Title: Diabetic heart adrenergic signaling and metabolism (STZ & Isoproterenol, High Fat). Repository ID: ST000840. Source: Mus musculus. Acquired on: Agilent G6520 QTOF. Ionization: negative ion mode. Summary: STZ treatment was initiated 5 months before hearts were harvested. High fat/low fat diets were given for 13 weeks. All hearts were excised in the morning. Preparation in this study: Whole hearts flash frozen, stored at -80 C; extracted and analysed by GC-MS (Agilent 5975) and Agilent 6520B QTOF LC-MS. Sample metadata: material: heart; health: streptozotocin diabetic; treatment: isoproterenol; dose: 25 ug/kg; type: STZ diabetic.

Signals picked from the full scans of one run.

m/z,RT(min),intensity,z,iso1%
169.115,5.40,2.8e3,-,-
962.614,5.40,1.3e3,-,-
473.166,5.40,1.3e3,-,-
991.924,5.40,8.5e2,-,-
1132.578,5.40,8.3e2,-,-
573.139,5.42,1.4e3,-,-
97.023,5.42,1.3e3,-,-
638.223,5.42,8.7e2,-,-
304.041,5.44,3.2e3,-,-
473.169,5.44,9.7e2,-,-
961.610,5.45,1.8e3,-,-
177.034,5.45,1.2e3,-,-
393.359,5.45,8.7e2,-,-
761.555,5.49,2.6e3,-,-
211.993,5.49,1.5e3,-,-
638.234,5.49,9.8e2,-,-
680.595,5.49,8.9e2,-,-
212.056,5.50,1.2e3,-,-
739.513,5.50,8.4e2,-,-
211.124,5.52,4.3e3,-,-
421.114,5.52,2.8e3,-,-
536.140,5.52,2.2e3,1,24
478.068,5.52,1.8e3,-,-
558.122,5.52,1.6e3,-,-
573.127,5.52,1.4e3,-,-
316.245,5.52,9.9e2,-,-
309.202,5.52,9.0e2,-,-
1111.583,5.52,8.0e2,-,-
465.141,5.54,1.6e3,-,-
806.520,5.54,9.7e2,-,-
760.477,5.54,8.4e2,-,-
406.143,5.55,3.3e3,-,-
269.230,5.55,1.5e3,-,-
201.141,5.55,8.4e2,-,-
136.027,5.57,4.8e3,-,-
1130.563,5.57,1.8e3,1,71
292.159,5.57,1.7e3,-,-
108.015,5.59,4.2e3,-,-
120.032,5.59,1.0e3,-,-
710.164,5.59,8.8e2,-,-
315.241,5.60,3.9e3,-,-
543.123,5.60,2.9e3,1,29
436.086,5.60,2.0e3,-,-
938.966,5.60,8.9e2,-,-
900.487,5.60,8.5e2,-,-
342.992,5.62,1.0e3,-,-
777.503,5.62,8.0e2,-,-
430.172,5.62,8.0e2,-,-
1108.580,5.64,2.0e3,-,-
306.041,5.64,1.1e3,-,-
684.577,5.64,1.0e3,-,-
848.547,5.65,1.1e3,-,-
241.190,5.65,1.1e3,-,-
429.167,5.67,4.0e3,-,-
762.556,5.67,1.2e3,-,-
173.110,5.69,3.8e3,-,-
718.220,5.69,2.2e3,1,48
340.995,5.69,1.8e3,-,-
331.256,5.69,1.0e3,-,-
304.222,5.69,9.9e2,-,-
115.062,5.69,9.7e2,-,-
542.127,5.69,8.8e2,-,-
326.023,5.70,1.7e3,-,-
180.051,5.70,1.6e3,-,-
269.235,5.70,1.1e3,-,-
502.095,5.70,8.9e2,-,-
751.435,5.72,2.4e3,-,-
581.212,5.72,1.3e3,-,-
213.138,5.72,1.3e3,-,-
212.064,5.72,1.0e3,-,-
616.451,5.72,9.4e2,-,-
821.512,5.74,3.2e3,-,-
847.599,5.74,8.7e2,-,-
251.188,5.74,8.2e2,-,-
327.018,5.75,4.1e3,-,-
696.237,5.75,1.8e3,1,33
609.170,5.75,1.3e3,-,-
287.152,5.75,1.2e3,-,-
615.075,5.75,1.1e3,-,-
488.235,5.75,1.1e3,-,-
257.225,5.75,8.2e2,-,-
573.095,5.77,1.6e3,-,-
1109.585,5.77,1.5e3,1,75
479.156,5.77,1.0e3,-,-
314.231,5.79,1.1e3,-,-
257.165,5.79,8.7e2,-,-
804.527,5.80,4.1e3,-,-
239.067,5.80,2.6e3,-,-
857.339,5.80,1.7e3,1,42
846.597,5.80,1.3e3,-,-
1098.620,5.80,1.0e3,-,-
286.090,5.80,8.1e2,-,-
466.138,5.82,2.4e3,1,24
822.527,5.82,2.0e3,-,-
309.265,5.82,1.3e3,-,-
802.536,5.84,1.0e3,-,-
239.153,5.84,9.6e2,-,-
429.358,5.85,1.5e3,1,33
289.045,5.87,3.5e3,-,-
465.147,5.87,1.8e3,-,-
642.538,5.87,9.8e2,-,-
278.211,5.87,8.8e2,-,-
892.555,5.89,2.4e3,-,-
465.142,5.89,2.1e3,-,-
403.343,5.89,1.8e3,-,-
161.038,5.89,1.6e3,-,-
752.439,5.89,1.1e3,-,-
157.005,5.89,9.9e2,-,-
805.526,5.90,2.4e3,-,-
625.241,5.90,1.5e3,-,-
146.016,5.90,9.6e2,-,-
719.443,5.92,2.7e3,1,49
761.546,5.92,2.3e3,-,-
647.222,5.92,1.6e3,-,-
760.478,5.92,1.5e3,-,-
890.564,5.94,4.7e3,1,53
759.490,5.94,1.3e3,-,-
340.991,5.94,1.2e3,-,-
907.550,5.95,1.1e3,-,-
254.064,5.95,1.1e3,-,-
706.611,5.95,9.9e2,1,55
211.071,5.97,2.0e3,-,-
906.558,5.97,1.8e3,-,-
222.085,5.97,1.6e3,-,-
721.457,5.97,1.3e3,1,55
802.527,5.97,1.0e3,-,-
800.518,5.97,9.8e2,-,-
201.028,5.97,9.4e2,-,-
145.991,5.97,8.7e2,-,-
806.524,5.99,1.5e3,-,-
919.593,6.00,1.0e3,-,-
898.471,6.00,8.5e2,-,-
173.098,6.02,1.0e3,-,-
893.570,6.03,3.8e3,-,-
763.543,6.03,1.1e3,-,-
479.161,6.05,8.7e2,-,-
285.088,6.07,2.9e3,-,-
488.232,6.07,1.2e3,-,-
900.483,6.07,9.8e2,-,-
907.537,6.08,1.1e3,-,-
773.504,6.08,8.6e2,-,-
269.230,6.08,8.4e2,-,-
810.496,6.08,8.1e2,-,-
751.445,6.10,1.6e3,-,-
762.548,6.10,1.3e3,-,-
217.020,6.10,1.1e3,-,-
208.061,6.10,9.6e2,-,-
262.118,6.10,9.3e2,-,-
898.463,6.10,8.8e2,1,69
221.109,6.13,1.1e3,-,-
146.012,6.13,8.9e2,-,-
57.031,6.13,8.0e2,-,-
894.573,6.15,2.0e3,-,-
680.596,6.15,1.2e3,-,-
256.076,6.15,8.9e2,-,-
147.078,6.17,1.9e3,-,-
312.213,6.17,1.0e3,-,-
479.157,6.17,1.0e3,-,-
176.037,6.18,1.2e3,-,-
881.492,6.20,3.0e3,-,-
841.941,6.20,1.9e3,-,-
311.210,6.22,4.5e3,-,-
101.019,6.22,1.8e3,-,-
488.230,6.22,1.1e3,-,-
684.574,6.22,9.9e2,-,-
739.513,6.22,9.6e2,-,-
769.522,6.22,8.7e2,-,-
695.447,6.22,8.4e2,-,-
267.210,6.23,8.7e2,-,-
907.529,6.25,1.0e3,-,-
762.535,6.27,9.5e2,-,-
94.920,6.27,8.1e2,-,-
695.442,6.30,1.1e3,-,-
751.459,6.30,1.1e3,-,-
249.135,6.32,3.5e3,-,-
185.110,6.32,1.8e3,-,-
538.173,6.32,1.3e3,-,-
309.267,6.32,1.2e3,-,-
269.235,6.32,8.8e2,-,-
159.094,6.33,2.6e3,-,-
110.971,6.33,1.5e3,-,-
221.063,6.33,1.2e3,-,-
558.448,6.33,1.1e3,1,34
763.538,6.33,1.1e3,-,-
160.091,6.35,1.7e3,-,-
328.220,6.35,9.4e2,-,-
875.572,6.35,8.7e2,-,-
874.465,6.35,8.5e2,-,-
134.888,6.35,8.1e2,-,-
620.578,6.37,1.4e3,-,-
128.028,6.38,2.9e3,-,-
211.075,6.38,2.2e3,-,-
882.505,6.38,2.0e3,-,-
722.470,6.38,1.8e3,-,-
378.076,6.38,1.5e3,-,-
222.093,6.38,9.0e2,-,-
813.513,6.38,8.5e2,-,-
795.501,6.38,8.5e2,-,-
780.525,6.40,1.8e3,-,-
359.105,6.40,1.1e3,-,-
